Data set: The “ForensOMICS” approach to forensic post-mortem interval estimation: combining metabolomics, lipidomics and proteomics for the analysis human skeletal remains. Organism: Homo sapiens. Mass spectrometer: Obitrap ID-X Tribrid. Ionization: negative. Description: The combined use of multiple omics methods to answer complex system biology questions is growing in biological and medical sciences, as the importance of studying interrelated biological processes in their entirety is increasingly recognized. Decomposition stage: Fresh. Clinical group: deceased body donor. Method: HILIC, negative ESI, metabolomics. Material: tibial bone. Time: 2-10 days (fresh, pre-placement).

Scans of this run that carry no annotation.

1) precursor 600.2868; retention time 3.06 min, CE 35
78.958 9
96.112 5
112.113 6
140.011 8
147.915 6
196.037 17
202.116 6
237.252 7
267.268 13
464.312 100
520.665 6
532.300 24
554.325 7

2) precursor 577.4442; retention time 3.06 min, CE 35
93.870 70
102.122 58
120.046 64
157.923 69
165.133 67
174.954 75
174.969 65
208.928 69
245.217 73
489.810 67
577.445 100

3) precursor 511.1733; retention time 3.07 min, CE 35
102.956 45
137.008 11
171.840 12
177.962 12
192.863 14
228.014 22
294.274 15
315.060 35
333.072 100
342.048 14
465.167 68

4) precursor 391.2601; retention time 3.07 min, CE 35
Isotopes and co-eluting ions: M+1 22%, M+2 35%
64.935 8
66.950 8
100.956 10
117.855 9
127.844 11
136.970 8
186.928 100
186.938 23
254.915 81

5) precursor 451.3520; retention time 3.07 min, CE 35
136.965 92
184.916 99
264.744 85
449.024 100

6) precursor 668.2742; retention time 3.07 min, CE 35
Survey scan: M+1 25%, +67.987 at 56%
83.981 9
138.089 8
139.061 8
196.037 17
201.257 8
267.268 12
292.256 9
341.866 10
370.055 8
381.727 8
460.382 9
464.312 100
532.299 23
540.693 9

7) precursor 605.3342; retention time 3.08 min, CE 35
100.933 99
115.920 45
149.039 29
158.974 100
179.885 31
193.956 32
506.249 30
530.655 31
559.418 33

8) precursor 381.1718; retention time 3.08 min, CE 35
98.868 23
116.928 28
135.952 23
159.060 24
176.899 54
228.094 26
244.886 50
260.871 26
265.712 22
336.123 23
365.413 26
381.171 100

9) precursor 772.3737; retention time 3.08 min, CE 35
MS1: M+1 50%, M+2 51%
100.933 85
115.920 32
158.975 100
228.813 20
257.227 20
351.652 22
462.284 55
489.324 23
491.549 25
496.059 26
526.861 22
530.619 23
594.381 94
726.474 51

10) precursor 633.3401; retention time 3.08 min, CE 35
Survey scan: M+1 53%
105.122 74
211.224 88
274.241 73
323.207 100
380.996 67
581.829 71
587.256 71

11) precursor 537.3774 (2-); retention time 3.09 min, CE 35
173.402 100
173.411 48
251.572 17
283.315 18
302.879 17
359.098 40
382.249 21
459.323 21
491.193 50
531.955 17
537.377 60
559.555 19
758.214 18
919.716 21

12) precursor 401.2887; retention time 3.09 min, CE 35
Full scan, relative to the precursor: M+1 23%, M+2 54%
79.098 37
112.985 100
119.937 40
153.819 40
169.011 35
175.207 42
188.973 42
248.899 46
272.903 39
283.907 41

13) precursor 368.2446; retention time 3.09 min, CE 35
63.931 7
83.059 6
89.953 6
156.998 14
179.018 8
181.034 8
183.049 18
199.044 33
224.076 60
227.985 6
251.998 13
268.065 15
296.097 48
324.091 100

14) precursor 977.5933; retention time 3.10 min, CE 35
117.909 13
164.068 15
164.872 14
204.241 13
238.149 13
244.156 15
283.199 14
289.169 14
401.825 14
419.669 17
502.339 15
655.418 100
686.213 15
721.333 16

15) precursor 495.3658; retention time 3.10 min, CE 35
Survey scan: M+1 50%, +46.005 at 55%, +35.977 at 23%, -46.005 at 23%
103.028 28
132.135 32
144.951 36
181.086 49
189.098 32
198.907 28
204.009 31
204.945 37
238.129 33
385.909 38
495.368 100

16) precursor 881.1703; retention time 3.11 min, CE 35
91.022 22
95.946 23
100.988 26
103.882 27
114.993 27
127.059 26
223.027 100
288.058 35
320.395 35
460.729 43
751.231 43

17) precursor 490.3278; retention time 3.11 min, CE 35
128.985 8
159.156 9
180.100 9
196.036 11
365.070 9
490.328 100

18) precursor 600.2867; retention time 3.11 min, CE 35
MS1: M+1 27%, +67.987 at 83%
76.983 6
89.997 6
93.001 5
142.115 5
196.037 11
231.160 6
267.268 10
289.109 6
319.916 6
331.297 6
464.275 13
464.313 100
532.299 34
565.465 7

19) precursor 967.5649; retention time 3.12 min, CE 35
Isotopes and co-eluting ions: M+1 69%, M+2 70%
105.065 21
143.157 25
162.132 25
181.060 25
182.037 26
240.803 31
394.664 30
456.944 30
579.724 36
655.417 100

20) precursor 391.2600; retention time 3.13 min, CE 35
75.032 8
97.884 7
118.889 7
163.163 7
172.979 8
186.928 100
186.938 16
197.017 8
197.902 8
254.855 9
254.915 61
266.985 9
288.938 8
348.178 8

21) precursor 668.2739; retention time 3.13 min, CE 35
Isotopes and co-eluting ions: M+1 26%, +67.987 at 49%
89.065 14
100.933 16
101.024 13
120.058 15
404.654 14
410.315 15
450.985 19
464.313 100
624.783 16
639.151 17

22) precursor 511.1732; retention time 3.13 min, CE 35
94.939 12
102.956 52
112.985 28
199.077 16
225.999 16
238.930 25
241.866 13
245.202 12
260.881 21
315.061 38
333.072 100
343.114 12
387.436 13
465.169 72

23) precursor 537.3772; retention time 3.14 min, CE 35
72.993 35
100.979 28
101.110 28
102.068 32
105.845 36
112.985 54
167.859 29
177.207 29
225.998 47
359.097 43
459.325 100
466.311 29
491.194 50

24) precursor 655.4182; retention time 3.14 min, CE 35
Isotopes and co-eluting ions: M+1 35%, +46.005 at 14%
91.022 20
94.038 17
100.933 33
210.232 18
225.135 20
277.179 24
311.953 20
321.022 20
347.222 23
482.662 19
655.419 100

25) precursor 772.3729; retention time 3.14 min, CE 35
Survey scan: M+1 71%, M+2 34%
100.933 66
103.894 15
115.920 47
158.974 83
194.888 22
222.058 24
317.157 25
462.284 85
465.383 26
472.465 23
594.380 100
620.982 23
726.480 70

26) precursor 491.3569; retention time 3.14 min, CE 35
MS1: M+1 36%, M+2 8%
85.991 97
89.024 84
100.933 100
115.920 85
125.127 86
189.923 88
207.922 100
473.519 88

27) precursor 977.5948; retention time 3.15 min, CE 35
108.139 7
121.931 7
140.015 8
141.912 7
209.250 10
331.009 12
367.017 12
437.252 21
655.419 100
729.957 14
775.256 14
876.235 13

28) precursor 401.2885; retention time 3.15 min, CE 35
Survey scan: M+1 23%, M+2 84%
112.985 100
148.089 32
175.952 36
177.039 33
194.837 35
198.863 33
238.081 32
247.237 30
250.308 32
259.745 33

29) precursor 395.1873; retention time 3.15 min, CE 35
70.038 28
72.891 24
116.928 53
160.858 28
184.085 25
300.302 26
395.188 100

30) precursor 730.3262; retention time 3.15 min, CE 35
100.933 53
115.920 30
142.169 21
146.832 19
158.975 62
217.801 19
318.808 20
462.287 100
552.338 71
556.354 19
594.385 52
684.436 89

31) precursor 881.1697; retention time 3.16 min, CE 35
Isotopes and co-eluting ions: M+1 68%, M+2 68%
103.072 47
107.014 49
130.056 83
198.860 71
208.770 86
210.212 82
225.006 82
273.961 95
351.310 100
505.308 84
629.759 84
646.857 83

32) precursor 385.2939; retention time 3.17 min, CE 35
103.105 4
112.985 100
170.968 4
180.912 15
180.920 6
180.972 10
248.898 16
248.959 12
274.989 4
300.055 5
374.038 4

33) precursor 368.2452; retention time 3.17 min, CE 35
156.997 9
181.034 8
183.050 12
199.044 21
224.076 45
238.092 6
264.034 8
266.014 11
268.066 25
278.023 7
283.822 9
296.096 50
308.024 8
324.092 100

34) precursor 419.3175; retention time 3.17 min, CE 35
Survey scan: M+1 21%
66.092 21
89.024 100
99.892 20
148.956 33
172.058 17
259.112 20
302.138 23
357.281 42
357.683 19

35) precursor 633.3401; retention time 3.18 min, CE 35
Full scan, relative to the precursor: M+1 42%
77.991 84
121.941 85
187.845 74
197.919 98
238.257 92
250.757 86
263.886 86
304.028 94
307.188 96
531.181 90
570.446 100

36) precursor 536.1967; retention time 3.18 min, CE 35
89.910 22
132.891 20
225.998 53
226.155 46
310.867 26
320.061 25
358.095 100
490.193 50
490.399 57

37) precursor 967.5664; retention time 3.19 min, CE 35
96.927 48
103.114 54
209.754 73
365.375 100
386.970 81
452.938 82
461.843 87

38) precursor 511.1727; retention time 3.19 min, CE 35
102.956 25
112.985 15
225.998 15
238.929 20
260.881 15
306.858 17
306.916 20
315.061 40
333.072 100
342.268 15
372.794 13
440.266 13
458.048 16
465.168 49

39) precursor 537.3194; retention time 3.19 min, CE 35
99.105 9
112.985 17
141.103 9
248.958 9
328.294 12
363.061 10
459.325 100
474.721 10
491.314 15

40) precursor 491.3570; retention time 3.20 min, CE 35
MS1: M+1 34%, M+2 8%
89.024 100
89.027 63
98.910 74
218.856 67
244.940 73
271.169 71
283.263 97
303.124 76
419.232 72
435.943 69

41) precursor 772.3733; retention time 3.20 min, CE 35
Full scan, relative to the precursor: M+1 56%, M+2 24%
100.933 100
115.920 31
133.035 19
158.975 79
172.941 22
190.095 20
279.873 30
323.285 24
359.056 24
407.005 27
462.284 37
471.103 27
594.380 48
726.471 29

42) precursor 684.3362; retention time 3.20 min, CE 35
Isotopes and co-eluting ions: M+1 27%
112.985 100
154.111 32
155.983 29
169.833 30
205.115 29
290.035 30
484.337 32
506.319 69
518.470 37
525.086 32
638.415 57

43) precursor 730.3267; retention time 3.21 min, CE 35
100.933 39
115.921 36
145.179 18
158.976 69
219.881 18
255.822 19
285.731 18
462.288 100
552.338 57
593.453 18
594.384 56
596.249 18
684.436 87

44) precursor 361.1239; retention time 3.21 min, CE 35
61.988 100
89.099 9
124.156 9
151.915 10
160.996 8
170.934 9
224.846 10

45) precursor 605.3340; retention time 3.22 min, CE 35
100.933 100
115.920 44
158.975 56
174.002 15
265.319 18
269.296 16
283.056 15
306.682 18
565.803 18

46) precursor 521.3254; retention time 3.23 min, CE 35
105.865 4
105.870 4
106.042 4
112.985 39
163.112 94
180.972 7
248.898 17
248.959 19
267.268 5
316.946 8
460.297 21
475.319 12
477.393 100
502.849 4

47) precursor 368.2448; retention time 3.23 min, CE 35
104.072 11
156.998 17
199.044 29
207.004 11
209.144 11
224.076 60
264.034 15
268.065 23
292.837 12
296.096 56
324.091 100
343.971 13

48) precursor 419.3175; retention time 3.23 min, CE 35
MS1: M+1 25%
64.077 21
89.024 100
136.948 18
143.815 17
148.956 33
153.931 18
216.943 23
310.905 18
357.281 51
361.742 20
375.273 24

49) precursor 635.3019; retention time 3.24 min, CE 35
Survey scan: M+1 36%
100.933 68
115.920 42
158.974 100
267.774 26
312.988 30
344.393 32
348.759 29
426.871 29

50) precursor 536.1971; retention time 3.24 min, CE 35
89.024 40
152.171 44
168.148 32
320.747 41
358.094 100
385.882 35
423.844 47
490.192 75
522.645 41

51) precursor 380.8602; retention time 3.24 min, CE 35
146.156 40
147.106 40
147.974 44
162.122 41
176.900 78
244.887 100
332.392 41

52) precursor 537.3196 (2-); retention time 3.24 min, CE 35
112.985 17
173.406 100
266.352 12
276.067 13
358.096 13
359.097 15
449.401 12
453.147 11
459.325 77
463.546 12
491.194 16
524.266 12
651.682 13
653.967 12

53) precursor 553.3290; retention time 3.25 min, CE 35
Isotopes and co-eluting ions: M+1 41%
75.092 69
131.053 76
136.119 75
158.975 100
211.871 79

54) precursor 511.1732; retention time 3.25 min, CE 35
102.956 61
112.985 23
228.013 19
238.930 27
273.939 14
306.918 29
315.061 34
316.219 18
333.071 100
348.916 16
465.168 56
478.932 16

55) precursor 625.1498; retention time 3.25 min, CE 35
100.933 100
115.920 54
158.975 69
315.061 76
360.086 41
380.996 34
613.053 37
622.409 39

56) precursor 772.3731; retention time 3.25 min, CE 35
97.898 12
100.933 38
115.920 48
120.116 13
158.974 100
306.733 18
381.458 21
462.284 65
591.096 27
591.550 21
594.378 44
595.085 22
640.438 19
726.481 41

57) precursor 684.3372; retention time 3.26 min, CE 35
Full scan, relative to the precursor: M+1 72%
82.906 24
112.985 100
173.060 25
421.206 33
506.320 61
550.081 27
638.420 45

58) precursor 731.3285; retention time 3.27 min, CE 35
86.040 48
100.933 77
158.975 76
203.055 42
254.916 94
322.904 53
399.698 52
444.517 46
462.288 56
552.333 51
553.337 100
595.387 80
685.439 93
687.924 49

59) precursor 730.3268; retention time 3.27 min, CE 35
100.934 100
115.921 49
146.883 27
158.976 35
162.948 30
208.153 24
462.288 78
552.338 86
585.302 28
588.593 28
594.384 40
684.437 72

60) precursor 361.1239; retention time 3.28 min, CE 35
61.988 100
89.051 9
89.923 8
272.089 10
358.217 9

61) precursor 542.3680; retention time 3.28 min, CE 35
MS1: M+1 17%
224.038 84
292.123 75
402.868 81
467.667 100

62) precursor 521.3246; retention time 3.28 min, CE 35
106.042 3
112.985 20
163.112 83
180.972 3
248.899 13
248.959 9
267.268 6
316.886 4
384.873 5
406.865 3
418.249 3
460.296 25
475.319 14
477.393 100

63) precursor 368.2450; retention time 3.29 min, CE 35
107.998 10
156.998 15
199.044 35
224.076 70
226.017 11
242.069 10
251.720 12
251.998 12
268.065 28
296.096 57
307.163 10
324.091 100
358.261 10
359.184 10

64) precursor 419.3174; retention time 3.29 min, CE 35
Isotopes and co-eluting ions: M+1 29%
77.887 17
82.965 20
89.024 100
92.062 19
133.885 17
148.956 42
198.947 19
357.281 32
375.275 22

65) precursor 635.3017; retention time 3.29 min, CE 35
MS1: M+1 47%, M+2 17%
97.971 24
100.933 95
105.860 26
115.122 24
115.920 56
158.974 100
191.801 22

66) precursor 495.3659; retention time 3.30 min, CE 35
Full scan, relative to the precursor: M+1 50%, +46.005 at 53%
90.085 96
94.082 91
103.112 75
104.033 78
130.853 86
209.231 92
214.905 84
308.738 99
314.740 92
411.453 100

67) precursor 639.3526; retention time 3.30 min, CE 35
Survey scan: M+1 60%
100.933 79
115.920 37
158.975 100
394.995 20
449.542 19
604.710 20

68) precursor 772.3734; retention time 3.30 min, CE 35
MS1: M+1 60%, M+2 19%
100.933 66
115.920 45
158.974 100
218.185 24
252.890 23
321.824 22
369.017 22
373.448 28
386.168 24
389.429 23
396.029 23
462.285 42
594.379 77
637.269 28

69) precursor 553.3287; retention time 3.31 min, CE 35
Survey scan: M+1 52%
100.933 100
113.883 24
115.920 57
133.008 29
158.975 95
186.859 27
226.827 26
264.835 29
301.818 26
327.149 31
412.002 31
479.782 26

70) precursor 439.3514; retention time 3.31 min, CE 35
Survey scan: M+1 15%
95.985 85
162.069 90
199.085 95
244.276 93
245.939 80
289.310 85
393.346 100
396.455 89

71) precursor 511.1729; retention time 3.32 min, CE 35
93.961 14
99.948 13
102.956 53
102.960 13
112.985 20
225.998 23
226.078 14
238.930 23
260.882 17
315.062 32
328.869 14
329.014 15
333.072 100
465.168 84

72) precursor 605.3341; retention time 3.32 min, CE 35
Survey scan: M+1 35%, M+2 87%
88.972 16
100.933 100
105.848 16
112.985 20
115.920 58
152.866 15
158.975 67
281.183 15
598.995 16

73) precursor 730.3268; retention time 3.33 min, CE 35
100.934 34
115.921 15
158.976 29
283.264 31
284.268 11
324.789 10
375.239 16
386.839 11
462.288 87
535.832 11
552.338 95
594.386 50
614.857 9
684.436 100

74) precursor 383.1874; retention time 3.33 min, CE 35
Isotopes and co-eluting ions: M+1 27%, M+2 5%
84.938 3
99.925 13
100.933 7
115.920 4
116.928 40
117.936 1
246.883 1
253.253 1
339.197 3
353.177 2
365.177 1
371.187 2
383.187 100

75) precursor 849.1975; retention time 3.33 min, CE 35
103.122 40
162.076 55
312.025 80
439.652 81
733.105 78
843.972 100

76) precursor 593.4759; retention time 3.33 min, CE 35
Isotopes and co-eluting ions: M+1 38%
186.928 34
211.132 20
254.916 34
261.320 17
263.008 18
281.247 91
282.250 98
293.211 22
294.214 17
311.221 92
312.225 100
322.902 21
443.256 17
548.147 19

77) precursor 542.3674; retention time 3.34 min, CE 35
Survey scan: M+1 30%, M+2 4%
113.856 83
150.966 77
275.857 88
501.363 100

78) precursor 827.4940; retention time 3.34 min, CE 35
92.924 39
100.933 45
102.906 45
104.084 42
108.953 47
111.016 48
112.985 73
116.864 48
147.067 68
169.146 67
202.773 82
258.262 85
399.902 66
466.152 100

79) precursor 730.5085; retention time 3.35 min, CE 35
155.089 7
185.928 8
248.740 7
283.265 40
284.268 37
375.240 9
447.277 10
462.287 77
480.301 10
547.242 9
552.338 87
594.385 58
684.435 100
699.663 9

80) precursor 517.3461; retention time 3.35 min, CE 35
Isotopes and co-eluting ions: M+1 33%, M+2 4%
89.085 22
98.905 23
98.938 23
112.985 30
137.060 39
141.858 22
341.305 50
419.352 100
515.122 25

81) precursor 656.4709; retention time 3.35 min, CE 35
188.186 92
198.992 91
199.882 100
216.116 88

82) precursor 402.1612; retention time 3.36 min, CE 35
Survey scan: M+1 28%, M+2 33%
99.925 12
115.919 3
118.899 20
119.907 3
129.975 4
129.999 3
135.902 7
152.865 3
166.985 3
235.752 3
251.267 3
366.185 16
402.161 100

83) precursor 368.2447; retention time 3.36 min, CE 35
61.988 23
66.048 11
67.061 10
77.930 12
156.998 17
199.044 24
224.076 61
248.793 11
251.998 26
264.034 16
266.012 12
268.065 19
296.096 74
324.091 100

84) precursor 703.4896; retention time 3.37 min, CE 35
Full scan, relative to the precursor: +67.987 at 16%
88.025 100
158.968 81
185.210 86
532.642 81
689.739 92

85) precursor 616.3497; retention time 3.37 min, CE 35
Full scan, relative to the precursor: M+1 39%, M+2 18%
174.955 24
283.263 96
284.266 24
285.269 10
335.220 8
375.238 11
376.240 12
413.220 47
463.286 17
480.295 21
481.208 11
481.297 100
555.316 12
571.347 94

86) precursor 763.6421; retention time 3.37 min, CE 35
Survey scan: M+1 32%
129.059 5
137.060 13
151.075 15
283.262 51
341.304 30
401.898 6
419.351 75
479.373 17
604.234 8
626.295 7
627.518 100
687.633 6
717.566 52
732.392 6

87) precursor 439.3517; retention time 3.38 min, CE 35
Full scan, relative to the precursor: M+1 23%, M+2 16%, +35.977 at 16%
129.103 34
136.909 30
159.856 29
191.178 26
260.141 30
385.231 27
389.653 29
393.346 100

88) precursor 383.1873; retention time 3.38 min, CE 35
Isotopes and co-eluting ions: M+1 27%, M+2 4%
84.938 4
99.925 11
100.933 6
115.920 4
116.928 37
253.252 1
321.187 1
339.198 4
353.177 2
371.188 2
383.187 100

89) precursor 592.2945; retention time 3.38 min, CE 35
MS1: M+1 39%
123.054 7
204.174 6
226.019 11
251.998 28
266.014 13
283.263 31
286.815 6
448.289 11
462.270 13
488.248 19
501.805 6
548.306 24
582.136 6
592.295 100

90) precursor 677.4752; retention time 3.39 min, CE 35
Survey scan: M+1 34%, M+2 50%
80.884 72
219.772 84
237.070 77
348.232 74
383.079 84
391.848 82
393.037 75
441.014 87
456.317 86
525.440 100

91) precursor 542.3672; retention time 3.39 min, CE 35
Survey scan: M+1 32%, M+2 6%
212.776 83
321.789 100
343.668 83
451.338 86
